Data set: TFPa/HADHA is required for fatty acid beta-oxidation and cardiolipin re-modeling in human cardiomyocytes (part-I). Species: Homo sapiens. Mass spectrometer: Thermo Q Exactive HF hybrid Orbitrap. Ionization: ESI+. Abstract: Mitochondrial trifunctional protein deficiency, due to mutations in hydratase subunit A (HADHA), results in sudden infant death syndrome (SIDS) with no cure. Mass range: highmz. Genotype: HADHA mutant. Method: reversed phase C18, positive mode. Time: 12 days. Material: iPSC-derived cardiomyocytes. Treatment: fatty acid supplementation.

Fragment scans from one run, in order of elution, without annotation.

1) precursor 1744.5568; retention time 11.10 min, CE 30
m/z = 95.0855 int = 6.5
m/z = 579.5331 int = 7.4
m/z = 599.5010 int = 6.7
m/z = 627.5291 int = 6.6
m/z = 857.7575 int = 10.4
m/z = 858.7581 int = 10.8
m/z = 883.7719 int = 94.4
m/z = 884.7750 int = 100.0
m/z = 909.7870 int = 26.2
m/z = 910.7906 int = 26.7

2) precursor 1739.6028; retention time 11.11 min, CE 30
m/z = 71.0856 int = 21.9
m/z = 81.0698 int = 27.1
m/z = 83.0855 int = 23.7
m/z = 95.0855 int = 40.0
m/z = 577.5185 int = 82.4
m/z = 578.5220 int = 44.0
m/z = 579.5341 int = 100.0
m/z = 580.5375 int = 46.9
m/z = 605.5499 int = 98.0
m/z = 606.5530 int = 54.5

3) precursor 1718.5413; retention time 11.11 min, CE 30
m/z = 95.0852 int = 6.7
m/z = 109.1012 int = 5.6
m/z = 579.5342 int = 7.4
m/z = 580.5372 int = 5.3
m/z = 599.4971 int = 6.3
m/z = 601.5168 int = 7.0
m/z = 857.7557 int = 49.5
m/z = 858.7585 int = 50.9
m/z = 883.7723 int = 100.0
m/z = 884.7753 int = 95.5

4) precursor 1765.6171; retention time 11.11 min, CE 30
m/z = 81.0699 int = 25.3
m/z = 83.0856 int = 20.2
m/z = 95.0855 int = 34.2
m/z = 577.5191 int = 44.0
m/z = 578.5222 int = 24.5
m/z = 579.5345 int = 41.0
m/z = 603.5344 int = 36.7
m/z = 604.5386 int = 18.9
m/z = 605.5498 int = 100.0
m/z = 606.5535 int = 51.7

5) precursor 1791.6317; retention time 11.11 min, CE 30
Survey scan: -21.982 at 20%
m/z = 81.0699 int = 19.0
m/z = 83.0856 int = 16.9
m/z = 95.0855 int = 27.4
m/z = 577.5182 int = 23.9
m/z = 603.5344 int = 58.9
m/z = 604.5388 int = 29.8
m/z = 605.5499 int = 100.0
m/z = 606.5541 int = 51.8
m/z = 631.5662 int = 37.3
m/z = 632.5696 int = 19.9

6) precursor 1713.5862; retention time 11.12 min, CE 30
m/z = 81.0699 int = 20.1
m/z = 95.0856 int = 29.3
m/z = 551.5038 int = 34.1
m/z = 552.5090 int = 21.1
m/z = 577.5193 int = 39.9
m/z = 578.5196 int = 26.8
m/z = 579.5350 int = 100.0
m/z = 580.5391 int = 43.2
m/z = 605.5518 int = 35.6
m/z = 606.5541 int = 20.9

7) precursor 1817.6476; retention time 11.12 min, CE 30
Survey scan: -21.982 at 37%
m/z = 81.0700 int = 27.3
m/z = 83.0854 int = 29.5
m/z = 95.0856 int = 36.2
m/z = 97.1012 int = 28.6
m/z = 603.5347 int = 95.0
m/z = 604.5379 int = 42.0
m/z = 605.5486 int = 87.9
m/z = 606.5533 int = 43.9
m/z = 631.5667 int = 100.0
m/z = 632.5692 int = 53.0

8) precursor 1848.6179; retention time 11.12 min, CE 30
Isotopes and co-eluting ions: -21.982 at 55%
m/z = 233.0904 int = 10.8
m/z = 304.2041 int = 44.9
m/z = 587.2971 int = 11.6
m/z = 909.7894 int = 22.4
m/z = 910.7874 int = 20.8
m/z = 935.8019 int = 100.0
m/z = 936.8090 int = 83.9
m/z = 961.8146 int = 78.8
m/z = 962.8130 int = 61.8
m/z = 1262.4810 int = 11.8

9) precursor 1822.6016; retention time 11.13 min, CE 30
m/z = 304.2177 int = 9.0
m/z = 625.5126 int = 7.4
m/z = 627.5252 int = 6.6
m/z = 631.5629 int = 7.3
m/z = 909.7882 int = 72.8
m/z = 910.7902 int = 68.1
m/z = 935.8032 int = 100.0
m/z = 936.8060 int = 97.0
m/z = 961.8195 int = 19.4
m/z = 962.8268 int = 18.9

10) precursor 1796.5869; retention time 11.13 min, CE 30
m/z = 95.0856 int = 6.2
m/z = 605.5497 int = 6.4
m/z = 625.5154 int = 5.6
m/z = 627.5336 int = 7.9
m/z = 883.7729 int = 15.3
m/z = 884.7728 int = 15.5
m/z = 909.7872 int = 100.0
m/z = 910.7905 int = 99.3
m/z = 935.8033 int = 31.6
m/z = 936.8049 int = 33.5

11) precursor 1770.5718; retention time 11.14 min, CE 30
m/z = 95.0855 int = 5.9
m/z = 605.5516 int = 5.9
m/z = 627.5306 int = 7.2
m/z = 628.5327 int = 4.8
m/z = 883.7717 int = 63.7
m/z = 884.7751 int = 63.3
m/z = 909.7873 int = 95.0
m/z = 910.7905 int = 100.0
m/z = 935.8011 int = 5.4
m/z = 936.8022 int = 5.7

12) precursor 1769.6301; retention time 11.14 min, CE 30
m/z = 83.0851 int = 19.6
m/z = 95.0856 int = 20.1
m/z = 304.1946 int = 55.4
m/z = 579.5239 int = 47.3
m/z = 580.5334 int = 28.3
m/z = 604.5391 int = 18.6
m/z = 605.5475 int = 66.5
m/z = 606.5543 int = 100.0
m/z = 607.5544 int = 92.3
m/z = 714.0291 int = 22.4

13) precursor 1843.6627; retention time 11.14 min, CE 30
m/z = 81.0698 int = 33.9
m/z = 95.0860 int = 48.9
m/z = 304.2192 int = 100.0
m/z = 603.5335 int = 83.2
m/z = 604.5322 int = 21.7
m/z = 605.5495 int = 36.0
m/z = 606.5475 int = 22.9
m/z = 631.5637 int = 66.9
m/z = 632.5719 int = 24.4
m/z = 657.5749 int = 27.7

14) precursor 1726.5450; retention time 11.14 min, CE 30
m/z = 296.8185 int = 13.4
m/z = 304.2080 int = 59.0
m/z = 516.3272 int = 13.5
m/z = 710.8628 int = 14.0
m/z = 865.7508 int = 43.9
m/z = 866.7570 int = 48.7
m/z = 883.7693 int = 80.5
m/z = 884.7635 int = 52.6
m/z = 909.7817 int = 74.8
m/z = 910.7907 int = 100.0

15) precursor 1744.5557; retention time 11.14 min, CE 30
m/z = 579.5366 int = 5.1
m/z = 599.5027 int = 6.3
m/z = 601.5117 int = 5.6
m/z = 605.5483 int = 5.3
m/z = 857.7581 int = 11.3
m/z = 858.7587 int = 9.5
m/z = 883.7719 int = 100.0
m/z = 884.7750 int = 99.2
m/z = 909.7881 int = 24.3
m/z = 910.7913 int = 26.9

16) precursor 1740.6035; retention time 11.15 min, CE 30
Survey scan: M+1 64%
m/z = 81.0699 int = 27.4
m/z = 83.0856 int = 30.7
m/z = 95.0855 int = 41.5
m/z = 109.1011 int = 25.3
m/z = 577.5187 int = 87.8
m/z = 578.5244 int = 41.9
m/z = 579.5349 int = 100.0
m/z = 580.5366 int = 51.7
m/z = 605.5508 int = 91.3
m/z = 606.5527 int = 39.3

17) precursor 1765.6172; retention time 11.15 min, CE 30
m/z = 81.0699 int = 17.5
m/z = 95.0856 int = 23.3
m/z = 577.5189 int = 41.8
m/z = 578.5228 int = 21.9
m/z = 579.5349 int = 36.9
m/z = 580.5360 int = 18.4
m/z = 603.5343 int = 49.1
m/z = 604.5356 int = 21.6
m/z = 605.5499 int = 100.0
m/z = 606.5534 int = 56.4

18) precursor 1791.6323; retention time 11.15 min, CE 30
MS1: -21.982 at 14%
m/z = 81.0699 int = 19.6
m/z = 83.0854 int = 18.6
m/z = 95.0855 int = 29.4
m/z = 109.1010 int = 14.7
m/z = 577.5173 int = 19.0
m/z = 603.5342 int = 66.3
m/z = 604.5383 int = 28.5
m/z = 605.5498 int = 100.0
m/z = 606.5534 int = 53.4
m/z = 631.5656 int = 21.7

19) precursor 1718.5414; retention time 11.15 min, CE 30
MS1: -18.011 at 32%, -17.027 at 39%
m/z = 304.1891 int = 14.6
m/z = 304.2323 int = 14.7
m/z = 344.4024 int = 4.5
m/z = 389.8043 int = 4.6
m/z = 713.8712 int = 6.9
m/z = 857.7537 int = 51.9
m/z = 858.7603 int = 44.9
m/z = 883.7694 int = 78.2
m/z = 884.7767 int = 100.0
m/z = 1282.8269 int = 5.1

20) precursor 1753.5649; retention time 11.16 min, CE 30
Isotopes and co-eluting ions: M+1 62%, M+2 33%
m/z = 304.2118 int = 40.8
m/z = 865.7595 int = 44.7
m/z = 866.7642 int = 55.3
m/z = 884.7717 int = 12.4
m/z = 891.7687 int = 29.9
m/z = 892.7729 int = 38.3
m/z = 909.7820 int = 100.0
m/z = 910.7917 int = 73.0
m/z = 935.7981 int = 37.8
m/z = 936.8026 int = 18.8

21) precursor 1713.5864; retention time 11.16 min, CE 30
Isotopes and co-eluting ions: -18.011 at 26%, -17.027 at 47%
m/z = 93.6502 int = 19.4
m/z = 304.1863 int = 37.5
m/z = 304.2274 int = 69.3
m/z = 551.5027 int = 19.0
m/z = 577.5190 int = 27.6
m/z = 579.5331 int = 100.0
m/z = 580.5411 int = 36.9
m/z = 695.1317 int = 20.8
m/z = 713.7719 int = 19.2
m/z = 895.4203 int = 18.7

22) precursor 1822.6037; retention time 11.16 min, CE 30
m/z = 81.0698 int = 7.5
m/z = 95.0852 int = 8.4
m/z = 304.2238 int = 10.2
m/z = 883.7662 int = 7.7
m/z = 909.7865 int = 61.5
m/z = 910.7919 int = 52.9
m/z = 935.8036 int = 100.0
m/z = 936.8064 int = 91.0
m/z = 961.8198 int = 24.6
m/z = 962.8230 int = 25.2

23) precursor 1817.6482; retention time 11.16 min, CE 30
m/z = 81.0699 int = 57.4
m/z = 95.0854 int = 69.3
m/z = 109.1013 int = 33.9
m/z = 304.2251 int = 39.4
m/z = 603.5332 int = 88.9
m/z = 604.5366 int = 48.5
m/z = 605.5501 int = 100.0
m/z = 606.5565 int = 63.6
m/z = 631.5682 int = 95.0
m/z = 632.5699 int = 45.4

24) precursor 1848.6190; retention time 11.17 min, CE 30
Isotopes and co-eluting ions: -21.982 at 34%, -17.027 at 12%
m/z = 81.0699 int = 7.4
m/z = 95.0854 int = 6.8
m/z = 304.1989 int = 16.0
m/z = 909.7916 int = 51.8
m/z = 910.7927 int = 45.1
m/z = 935.8039 int = 82.2
m/z = 936.8049 int = 69.9
m/z = 961.8199 int = 100.0
m/z = 962.8228 int = 92.7
m/z = 988.8361 int = 14.6

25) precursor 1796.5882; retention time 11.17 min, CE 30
m/z = 81.0698 int = 4.5
m/z = 95.0855 int = 6.4
m/z = 304.1959 int = 4.2
m/z = 627.5266 int = 5.3
m/z = 883.7679 int = 15.6
m/z = 884.7762 int = 13.7
m/z = 909.7871 int = 100.0
m/z = 910.7913 int = 98.5
m/z = 935.8053 int = 32.7
m/z = 936.8062 int = 33.7

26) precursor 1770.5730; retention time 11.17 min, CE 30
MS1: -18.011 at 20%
m/z = 83.0856 int = 5.5
m/z = 95.0854 int = 8.2
m/z = 304.2128 int = 8.5
m/z = 627.5291 int = 7.2
m/z = 883.7715 int = 65.6
m/z = 884.7776 int = 59.9
m/z = 909.7869 int = 98.7
m/z = 910.7913 int = 100.0
m/z = 935.7956 int = 5.5
m/z = 936.8008 int = 5.7

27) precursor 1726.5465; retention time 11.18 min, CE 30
m/z = 279.2202 int = 9.7
m/z = 304.1929 int = 24.3
m/z = 839.7391 int = 14.4
m/z = 840.7529 int = 29.2
m/z = 865.7610 int = 38.5
m/z = 866.7534 int = 29.0
m/z = 883.7599 int = 49.1
m/z = 884.7661 int = 47.4
m/z = 909.7949 int = 74.0
m/z = 910.7913 int = 100.0

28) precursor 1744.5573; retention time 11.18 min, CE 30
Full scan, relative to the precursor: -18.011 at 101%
m/z = 70.6523 int = 10.9
m/z = 304.2119 int = 67.3
m/z = 319.5455 int = 9.4
m/z = 354.7736 int = 9.4
m/z = 635.4421 int = 12.2
m/z = 667.4880 int = 11.1
m/z = 883.7723 int = 100.0
m/z = 884.7736 int = 80.3
m/z = 909.7821 int = 41.9
m/z = 910.7909 int = 21.6

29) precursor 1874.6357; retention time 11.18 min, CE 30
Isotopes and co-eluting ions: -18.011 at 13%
m/z = 124.9975 int = 12.0
m/z = 304.2040 int = 51.8
m/z = 909.7814 int = 13.5
m/z = 935.8013 int = 48.2
m/z = 936.8002 int = 84.4
m/z = 961.8095 int = 69.5
m/z = 962.8254 int = 100.0
m/z = 987.8202 int = 45.8
m/z = 988.8304 int = 57.8
m/z = 1630.0050 int = 15.0

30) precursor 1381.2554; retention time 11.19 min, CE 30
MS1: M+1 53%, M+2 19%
m/z = 87.8708 int = 11.0
m/z = 211.9577 int = 11.3
m/z = 247.2731 int = 11.8
m/z = 304.1936 int = 25.1
m/z = 304.2305 int = 22.3
m/z = 361.3072 int = 18.8
m/z = 727.6339 int = 100.0
m/z = 728.6459 int = 93.3
m/z = 805.7941 int = 11.1
